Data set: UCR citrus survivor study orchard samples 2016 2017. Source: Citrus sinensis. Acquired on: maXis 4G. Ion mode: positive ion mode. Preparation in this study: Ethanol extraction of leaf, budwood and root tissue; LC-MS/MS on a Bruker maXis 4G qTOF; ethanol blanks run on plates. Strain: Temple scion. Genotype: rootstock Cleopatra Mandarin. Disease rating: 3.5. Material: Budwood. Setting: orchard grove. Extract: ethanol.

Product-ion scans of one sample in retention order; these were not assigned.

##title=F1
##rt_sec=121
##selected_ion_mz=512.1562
Product m/z	relative abundance
229.0839	100
391.1359	29
230.0869	18
512.1581	10
175.0364	9
392.1379	6
509.1836	6
187.0377	5

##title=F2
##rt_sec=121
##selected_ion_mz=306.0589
Product m/z	relative abundance
288.0447	100
214.0479	83
306.0544	79
260.0536	48
186.0526	42
242.0458	41
215.0520	29
244.0625	25
192.0377	22
205.0427	21
289.0494	21
234.0759	18
293.1211	16
245.0662	15
285.0969	15
201.0413	15
259.0560	14
126.0039	14
248.1751	14
249.0168	14
165.9274	14
291.0688	14
224.0318	13
245.8896	13
127.0348	13
170.0311	12
237.0288	12
261.0586	12

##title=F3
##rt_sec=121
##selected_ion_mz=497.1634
Product m/z	relative abundance
497.1612	100
193.0491	63
355.0964	20
246.1101	19
351.1050	7
247.1116	6
85.0269	6
228.1065	6
174.0534	5
494.1684	5
331.0946	5
177.0518	5
147.0411	4
324.0174	4
495.1981	4
178.0257	4
219.0107	4
91.0524	4
149.0610	4
120.0417	4
323.1309	4
282.0945	3
479.1610	3
351.1459	3
475.0959	3
495.1310	3
181.0493	3
216.1064	3

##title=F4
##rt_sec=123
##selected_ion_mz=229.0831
Product m/z	relative abundance
229.0841	100
171.0492	13
187.0353	10
159.0392	8
175.0389	7
214.0590	4
213.0525	4
181.9441	4
187.0795	4
221.0404	4
159.0662	4
101.0671	3
146.1065	3
201.0916	3
128.9429	3
165.0693	3
226.0593	3
131.0475	3
201.0414	3
147.0257	3
189.0558	3
192.9573	3
119.0887	3
210.1160	2
184.0852	2
188.0424	2
142.0602	2
97.0235	2

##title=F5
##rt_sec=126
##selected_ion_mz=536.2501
Product m/z	relative abundance
536.2472	100
223.0959	53
121.0263	18
152.1062	14
121.0628	12
207.0633	7
367.1400	5
224.0975	4
385.1534	3
534.1863	2
386.1593	2

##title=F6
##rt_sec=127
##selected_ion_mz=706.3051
Product m/z	relative abundance
213.0893	100
706.3066	71
688.2964	56
689.2962	30
152.1047	21
195.0800	16
215.1057	15
214.0939	15
704.2453	14
704.2890	13
152.0714	13
526.2418	10
376.1452	9
207.0632	9
280.1159	8
121.0626	8
375.1408	8
213.0558	7
150.0889	7
185.0906	6
229.0820	6
345.1235	5
177.0514	5
688.2301	5
161.1303	5
176.0681	4
147.0380	4
151.0495	4

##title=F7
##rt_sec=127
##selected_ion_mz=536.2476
Product m/z	relative abundance
536.2480	100
223.0953	40
121.0274	17
152.1068	12
121.0638	10
367.1414	5
207.0644	5
385.1492	4
224.0968	3
161.1325	2
177.0504	2
205.0838	2

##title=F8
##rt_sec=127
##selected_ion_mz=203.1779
Product m/z	relative abundance
203.1746	100
147.1105	24
95.0837	18
176.0102	12
119.0876	11
179.9844	11
161.1254	11
170.9520	10
144.0806	10
131.9723	10
121.1029	8
105.0716	7
146.9557	6

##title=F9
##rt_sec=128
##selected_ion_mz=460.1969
Product m/z	relative abundance
147.0431	100
460.1946	78
457.2418	30
121.0624	22
458.2418	20
152.1063	12
119.0498	9
213.1481	6
122.0678	6
195.1389	6
291.0807	5
150.0898	5
237.0549	5
263.0998	5
457.2014	4
351.1144	4

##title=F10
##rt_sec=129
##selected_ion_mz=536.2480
Product m/z	relative abundance
536.2462	100
223.0966	80
207.0663	62
121.0277	34
534.2034	27
121.0632	21
367.1388	18
201.1612	16
533.1356	16
533.2233	14
339.0517	13
385.1385	13
534.0034	11
161.1327	11
225.1981	11
145.0492	10
147.0404	10
259.0867	10
534.1539	10
237.0333	10
203.0106	9
415.0981	9
450.6762	9
233.0998	9
320.2527	9
191.1394	9
534.1260	9
375.1517	9

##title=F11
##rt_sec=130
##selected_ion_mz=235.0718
Product m/z	relative abundance
235.0727	100
171.0469	42
129.0535	37
203.0707	34
85.0258	21
219.0190	21
230.0975	15
201.0052	15
83.0491	13
175.0392	13
111.0413	10
127.0304	10
155.0829	10
158.9986	9
120.0105	9
197.0444	9
221.0504	8
98.9724	8
186.1016	8
105.0738	7
179.0321	7
177.0128	7
205.0675	7
174.9874	7
219.1718	7
91.0521	6
143.0004	6
179.1408	6

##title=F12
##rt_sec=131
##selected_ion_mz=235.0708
Product m/z	relative abundance
235.0716	100
171.0466	52
222.0457	32
224.0942	28
121.0267	20
186.1022	20
91.0518	19
185.0971	18
221.0524	18
231.0787	18
203.0693	17
179.0356	15
85.0281	14
229.0849	14
219.1824	13
197.0493	12
183.0810	12
165.0430	12
227.0812	11
149.9152	10
230.0908	10
232.0494	10
225.0254	10
158.9865	9
203.0118	9
207.0265	9
204.0437	9
211.0708	9
